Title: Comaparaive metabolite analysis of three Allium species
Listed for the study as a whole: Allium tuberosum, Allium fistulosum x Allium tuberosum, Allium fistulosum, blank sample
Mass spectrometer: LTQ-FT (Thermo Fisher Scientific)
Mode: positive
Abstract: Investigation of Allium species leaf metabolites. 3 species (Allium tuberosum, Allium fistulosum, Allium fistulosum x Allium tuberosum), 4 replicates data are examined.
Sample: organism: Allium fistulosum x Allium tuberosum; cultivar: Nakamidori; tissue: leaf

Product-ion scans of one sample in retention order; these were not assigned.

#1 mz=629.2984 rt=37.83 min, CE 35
> ion at 460.2019, 7
> ion at 476.3057, 11
> ion at 480.1324, 7
> ion at 492.1307, 37
> ion at 597.0948, 100

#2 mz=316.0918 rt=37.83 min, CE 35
> ion at 150.9327, 4
> ion at 242.2686, 8
> ion at 252.0576, 7
> ion at 259.0499, 4
> ion at 260.9179, 28
> ion at 272.1883, 7
> ion at 273.1522, 10
> ion at 275.0443, 6
> ion at 279.0457, 8
> ion at 287.7837, 6
> ion at 297.2309, 11
> ion at 298.2311, 100
> ion at 300.7563, 7
> ion at 304.2111, 4
> ion at 308.0732, 5
> ion at 309.8901, 4
> ion at 313.0789, 4

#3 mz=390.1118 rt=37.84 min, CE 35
> ion at 165.1183, 24
> ion at 179.9879, 7
> ion at 276.2610, 9
> ion at 279.0031, 7
> ion at 302.9813, 8
> ion at 307.9243, 100
> ion at 322.0543, 23
> ion at 329.0960, 9
> ion at 330.4047, 8
> ion at 334.2077, 16
> ion at 336.2402, 7
> ion at 344.4162, 11
> ion at 345.1193, 15
> ion at 346.0364, 7
> ion at 347.0849, 8
> ion at 348.8022, 19
> ion at 360.0979, 10
> ion at 361.1591, 9
> ion at 362.2827, 17
> ion at 366.7550, 20
> ion at 369.1748, 18
> ion at 370.1464, 9
> ion at 371.2093, 14
> ion at 372.3130, 46
> ion at 375.1451, 19
> ion at 376.0693, 10
> ion at 381.1437, 12
> ion at 382.4142, 11

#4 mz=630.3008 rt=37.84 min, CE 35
> ion at 460.1910, 6
> ion at 461.1901, 5
> ion at 476.2236, 8
> ion at 477.2985, 10
> ion at 480.0928, 7
> ion at 481.1028, 5
> ion at 492.1006, 36
> ion at 493.2267, 27
> ion at 597.1234, 77
> ion at 598.1190, 100

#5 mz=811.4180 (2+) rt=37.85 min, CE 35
> ion at 456.2651, 4
> ion at 666.1174, 16
> ion at 667.0858, 6
> ion at 671.9619, 3
> ion at 680.0677, 73
> ion at 681.0843, 14
> ion at 722.6718, 22
> ion at 723.6025, 5
> ion at 727.8027, 7
> ion at 736.3029, 74
> ion at 737.0135, 100
> ion at 737.9354, 5
> ion at 788.0687, 30
> ion at 789.0423, 8
> ion at 792.8571, 7
> ion at 793.7270, 13
> ion at 801.8076, 10
> ion at 994.5007, 5
> ion at 995.6131, 4
> ion at 1065.5509, 11
> ion at 1066.5907, 6
> ion at 1164.5413, 26
> ion at 1165.5850, 14
> ion at 1166.6086, 5
> ion at 1221.5869, 10
> ion at 1222.5745, 7

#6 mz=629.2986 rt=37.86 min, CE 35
> ion at 460.1226, 7
> ion at 476.2960, 10
> ion at 480.1962, 7
> ion at 492.1788, 37
> ion at 597.1537, 100

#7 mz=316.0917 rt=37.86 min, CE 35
> ion at 94.1280, 9
> ion at 160.0708, 6
> ion at 161.2013, 8
> ion at 188.2184, 5
> ion at 197.0690, 8
> ion at 212.2075, 7
> ion at 241.9929, 7
> ion at 244.0400, 10
> ion at 248.7719, 6
> ion at 250.0164, 24
> ion at 254.0060, 4
> ion at 255.1794, 9
> ion at 258.1432, 5
> ion at 261.1226, 59
> ion at 269.3219, 22
> ion at 270.1802, 18
> ion at 271.7122, 9
> ion at 273.0795, 48
> ion at 275.0631, 29
> ion at 280.2559, 18
> ion at 283.1799, 7
> ion at 286.1934, 4
> ion at 287.7892, 33
> ion at 292.9946, 7
> ion at 297.1418, 17
> ion at 298.1774, 100
> ion at 301.3033, 5
> ion at 308.2099, 30

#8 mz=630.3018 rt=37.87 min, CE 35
> ion at 460.1454, 7
> ion at 461.1979, 3
> ion at 476.2203, 9
> ion at 477.3121, 4
> ion at 480.1158, 7
> ion at 492.1479, 37
> ion at 493.2399, 12
> ion at 597.1452, 100
> ion at 598.1711, 40

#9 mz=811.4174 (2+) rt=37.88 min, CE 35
> ion at 308.1155, 4
> ion at 456.1789, 5
> ion at 538.3259, 4
> ion at 665.8251, 13
> ion at 666.4910, 9
> ion at 679.8215, 48
> ion at 680.5798, 44
> ion at 722.6902, 21
> ion at 723.4291, 3
> ion at 727.8672, 7
> ion at 736.3087, 91
> ion at 737.0284, 100
> ion at 737.9221, 7
> ion at 788.1584, 31
> ion at 789.1545, 7
> ion at 792.7958, 4
> ion at 793.6531, 10
> ion at 801.7304, 11
> ion at 994.4388, 7
> ion at 1065.4453, 10
> ion at 1066.4249, 6
> ion at 1164.5824, 27
> ion at 1165.5469, 14
> ion at 1166.5270, 6
> ion at 1221.5352, 10
> ion at 1222.5790, 8
> ion at 1223.6160, 3

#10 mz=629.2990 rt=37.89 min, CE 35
> ion at 460.1214, 8
> ion at 476.3076, 11
> ion at 480.1408, 6
> ion at 492.1470, 37
> ion at 597.1307, 100

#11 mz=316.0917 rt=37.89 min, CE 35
> ion at 112.0530, 5
> ion at 151.1620, 8
> ion at 161.1644, 11
> ion at 216.2434, 5
> ion at 242.2920, 16
> ion at 246.8053, 12
> ion at 250.2976, 14
> ion at 251.2890, 12
> ion at 252.9586, 7
> ion at 255.3187, 15
> ion at 256.2969, 9
> ion at 257.0144, 8
> ion at 258.1290, 7
> ion at 261.0410, 42
> ion at 261.7645, 7
> ion at 269.2303, 12
> ion at 270.2219, 6
> ion at 273.0788, 30
> ion at 274.2493, 22
> ion at 275.1142, 13
> ion at 280.2765, 49
> ion at 281.1517, 5
> ion at 283.1936, 7
> ion at 287.2776, 14
> ion at 288.8886, 5
> ion at 293.9506, 9
> ion at 295.7566, 10
> ion at 298.2537, 100

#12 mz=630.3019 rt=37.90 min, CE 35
> ion at 460.1818, 7
> ion at 461.1895, 5
> ion at 476.2361, 12
> ion at 477.2322, 7
> ion at 480.1345, 8
> ion at 481.1600, 4
> ion at 492.1044, 42
> ion at 493.1344, 21
> ion at 597.1224, 100
> ion at 598.1529, 72
